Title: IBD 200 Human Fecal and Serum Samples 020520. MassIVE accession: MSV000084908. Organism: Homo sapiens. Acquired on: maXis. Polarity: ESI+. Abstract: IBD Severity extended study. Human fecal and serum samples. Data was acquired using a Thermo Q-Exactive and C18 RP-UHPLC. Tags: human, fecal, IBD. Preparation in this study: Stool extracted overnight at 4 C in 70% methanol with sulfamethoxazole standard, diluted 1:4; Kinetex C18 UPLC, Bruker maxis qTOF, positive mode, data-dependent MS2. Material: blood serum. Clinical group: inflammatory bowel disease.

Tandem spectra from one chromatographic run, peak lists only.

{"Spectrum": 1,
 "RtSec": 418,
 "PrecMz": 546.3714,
 "masses": [85.102,86.096,146.983,147.987,204.998,240.098,285.277,286.284,341.306,342.310,363.289,487.278,488.280,544.015],
 "heights": [4.4,10.9,100.0,4.4,3.0,5.6,4.3,3.2,72.9,10.0,4.2,60.6,16.3,3.1]}

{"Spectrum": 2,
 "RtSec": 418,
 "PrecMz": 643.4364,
 "masses": [89.062,372.900,546.363,640.856,641.343],
 "heights": [57.1,51.9,42.9,50.4,100.0]}

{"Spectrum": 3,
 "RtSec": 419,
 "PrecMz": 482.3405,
 "masses": [58.960,81.068,85.101,89.060,95.086,98.984,155.011,277.086,308.047,310.312,311.321,341.306,342.309,355.379],
 "heights": [3.4,4.7,7.4,4.1,10.2,8.2,5.5,3.9,3.5,18.5,5.0,100.0,31.3,3.4]}

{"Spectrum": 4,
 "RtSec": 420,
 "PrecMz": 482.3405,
 "masses": [71.087,80.948,81.068,85.101,95.087,155.009,216.065,267.267,310.312,311.320,341.306,342.308,467.339,480.273],
 "heights": [6.8,2.7,3.4,3.2,3.6,3.2,3.1,2.9,23.1,6.3,100.0,31.2,2.6,4.3]}

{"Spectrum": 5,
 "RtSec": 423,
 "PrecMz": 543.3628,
 "masses": [86.097,104.107,105.111,146.982,341.305,373.196,487.280,488.284,506.361,507.368,513.809,514.311],
 "heights": [3.4,66.9,2.8,5.4,7.8,2.3,100.0,18.6,7.9,2.3,7.1,4.4]}

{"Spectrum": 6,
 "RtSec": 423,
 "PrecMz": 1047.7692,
 "masses": [104.107,184.074,506.358,524.372,525.375,526.378,538.392,546.355,627.466],
 "heights": [10.1,4.3,2.9,100.0,29.1,5.4,2.1,5.2,5.0]}

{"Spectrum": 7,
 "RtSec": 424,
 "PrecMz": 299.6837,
 "masses": [86.098,104.107,112.993,125.001,136.932,154.941,158.039,162.948,180.957,181.026,184.073,192.959,228.979,254.999],
 "heights": [8.5,72.6,34.9,8.4,19.6,10.9,13.5,10.8,7.9,8.5,100.0,23.0,9.8,9.6]}

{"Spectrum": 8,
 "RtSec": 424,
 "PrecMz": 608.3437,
 "masses": [86.096,104.107,105.109,162.948,447.217,465.231,487.279,488.278,506.293,507.298,510.768,546.358,547.362,562.319],
 "heights": [13.5,100.0,7.3,8.3,11.2,7.5,22.1,13.9,28.7,7.2,7.7,9.9,7.8,30.9]}

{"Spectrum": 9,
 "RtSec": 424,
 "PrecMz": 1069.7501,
 "masses": [104.107,105.112,487.283,543.350,546.355,546.430,547.355,548.355,549.363,627.467,1066.710,1067.186,1067.715],
 "heights": [29.4,4.7,5.9,3.2,100.0,3.0,26.4,4.5,2.1,2.4,3.6,2.0,2.7]}

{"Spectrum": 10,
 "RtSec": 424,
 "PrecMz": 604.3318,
 "masses": [104.108,105.110,146.979,198.969,240.037,350.126,459.221,465.236,487.281,488.284,506.291,510.769,546.355,562.321],
 "heights": [100.0,9.4,15.8,12.6,6.4,6.6,16.7,8.0,78.5,29.2,12.4,13.7,20.9,13.7]}

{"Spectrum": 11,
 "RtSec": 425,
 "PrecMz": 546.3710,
 "masses": [86.096,104.108,105.112,146.982,184.074,341.306,342.310,443.255,487.280,488.282,489.285,506.364,507.369],
 "heights": [7.6,50.9,3.6,16.9,3.6,18.3,3.9,2.7,100.0,25.6,4.2,3.9,2.1]}

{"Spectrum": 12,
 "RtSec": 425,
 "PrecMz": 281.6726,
 "masses": [86.096,104.107,112.992,118.920,125.002,131.003,136.933,154.942,162.947,163.014,180.957,184.074,192.956,198.968],
 "heights": [10.0,33.4,67.0,7.5,10.8,7.4,10.4,7.2,22.1,7.1,19.0,100.0,11.5,8.3]}

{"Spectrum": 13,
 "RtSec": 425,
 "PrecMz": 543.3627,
 "masses": [86.097,104.107,105.111,146.981,240.102,341.300,487.281,488.281,506.364,507.364,513.811,514.309],
 "heights": [2.8,70.7,4.1,4.1,2.4,5.4,100.0,20.0,6.5,3.2,4.4,3.3]}

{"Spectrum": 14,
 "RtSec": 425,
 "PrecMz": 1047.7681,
 "masses": [104.107,105.111,185.080,506.361,507.364,524.374,525.375,526.387,546.354,547.358,548.355,717.134],
 "heights": [18.8,3.1,2.4,3.7,4.2,100.0,26.7,5.3,5.8,3.6,2.9,2.3]}

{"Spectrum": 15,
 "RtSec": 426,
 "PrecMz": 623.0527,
 "masses": [184.073,289.944,331.955,351.962,393.971,413.975,415.974,455.991,475.993,477.989,478.994,540.008,541.010,558.016],
 "heights": [9.8,6.2,10.6,7.2,19.6,9.8,12.0,12.6,18.1,29.4,5.6,100.0,10.3,38.5]}

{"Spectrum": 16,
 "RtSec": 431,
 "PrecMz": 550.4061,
 "masses": [86.098,104.107,105.112,125.002,163.017,184.074,185.078,433.391,488.284,532.375],
 "heights": [5.6,59.3,3.0,10.5,5.4,100.0,12.7,3.1,4.0,4.8]}

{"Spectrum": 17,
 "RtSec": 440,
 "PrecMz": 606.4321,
 "masses": [365.195,593.062,594.813],
 "heights": [100.0,71.2,98.7]}

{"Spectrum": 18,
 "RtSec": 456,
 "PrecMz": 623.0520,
 "masses": [331.955,333.952,351.964,373.965,393.970,413.978,415.978,455.987,457.981,475.995,477.990,540.007,541.008,558.018],
 "heights": [8.7,5.3,5.8,5.7,14.0,11.4,16.7,15.8,5.5,18.2,39.3,100.0,11.6,33.7]}

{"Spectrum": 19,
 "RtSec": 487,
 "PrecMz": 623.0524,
 "masses": [289.941,331.960,351.961,393.973,395.966,413.978,415.973,455.985,475.994,477.992,540.007,541.006,558.022,559.021],
 "heights": [6.4,5.9,6.3,17.6,6.4,8.0,15.9,15.6,15.7,37.7,100.0,10.1,34.8,5.1]}

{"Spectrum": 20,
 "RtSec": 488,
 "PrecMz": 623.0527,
 "masses": [331.957,351.963,393.970,413.977,415.970,416.962,455.989,457.977,475.993,477.990,478.986,540.007,541.009,558.016],
 "heights": [9.1,4.9,18.1,16.5,10.3,4.6,14.6,6.1,16.6,39.1,4.8,100.0,10.3,29.6]}

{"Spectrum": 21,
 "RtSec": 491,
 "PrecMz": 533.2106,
 "masses": [136.022,161.096,175.112,194.941,231.173,232.178,233.123,262.920,339.254,382.184,383.190,384.190,465.207],
 "heights": [10.5,73.0,30.9,4.4,100.0,19.6,4.6,6.7,7.9,50.0,19.7,5.0,4.7]}

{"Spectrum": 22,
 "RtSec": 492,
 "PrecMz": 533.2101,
 "masses": [82.944,109.100,128.956,136.024,147.117,161.097,175.113,200.950,231.175,232.178,382.185,383.189,531.343,531.390],
 "heights": [3.8,4.5,3.9,3.8,6.6,58.4,15.2,3.9,100.0,15.3,33.1,11.1,5.4,4.9]}

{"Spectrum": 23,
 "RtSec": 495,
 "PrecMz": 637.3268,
 "masses": [147.119,239.045,337.026,338.035,393.087,394.089,449.157,469.111,525.181,526.186,581.243,582.250,583.245,635.492],
 "heights": [6.7,6.0,24.7,5.2,30.9,7.7,4.1,5.9,23.7,8.2,100.0,30.0,6.3,7.0]}

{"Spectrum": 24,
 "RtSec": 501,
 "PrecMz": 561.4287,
 "masses": [80.948,181.086,251.090,271.122,279.122,301.212,302.214,337.232,339.251,543.410,559.134,559.322,559.405,559.507],
 "heights": [19.9,17.5,14.3,15.0,14.4,85.8,56.4,19.8,15.8,31.6,40.3,20.5,100.0,17.1]}

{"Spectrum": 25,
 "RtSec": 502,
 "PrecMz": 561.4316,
 "masses": [80.947,254.151,302.213,305.144,337.242,544.400,559.128,559.411,559.523],
 "heights": [34.0,33.6,49.2,25.6,44.6,55.9,45.4,100.0,38.2]}

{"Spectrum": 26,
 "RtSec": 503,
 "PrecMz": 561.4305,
 "masses": [281.181,559.135,559.376,559.419],
 "heights": [36.6,87.7,30.6,100.0]}

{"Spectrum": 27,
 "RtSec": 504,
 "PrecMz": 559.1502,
 "masses": [111.078,195.098,223.070,283.189,301.061,357.065,545.318,556.442],
 "heights": [40.0,28.3,30.9,100.0,35.2,33.0,30.4,27.4]}

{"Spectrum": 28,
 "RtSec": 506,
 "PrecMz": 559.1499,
 "masses": [223.063,224.065,225.041,268.992,277.150,287.008,300.063,301.062,302.062,339.248,357.080,543.418],
 "heights": [100.0,58.8,44.6,47.3,44.6,56.8,56.8,39.2,40.6,54.8,71.7,43.2]}

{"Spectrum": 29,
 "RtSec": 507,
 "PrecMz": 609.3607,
 "masses": [109.104,133.096,200.951,327.229,359.203,481.242,515.307,607.320,607.372],
 "heights": [16.9,10.2,15.1,100.0,10.3,12.5,10.5,40.8,10.3]}

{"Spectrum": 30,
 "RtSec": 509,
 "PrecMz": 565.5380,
 "masses": [81.071,83.086,135.117,139.111,167.144,177.165,247.167,247.243,248.245,265.252,266.254,339.253,340.254,563.428],
 "heights": [9.9,11.0,14.2,10.5,8.2,12.3,14.0,20.2,8.2,28.3,7.0,100.0,13.8,34.6]}
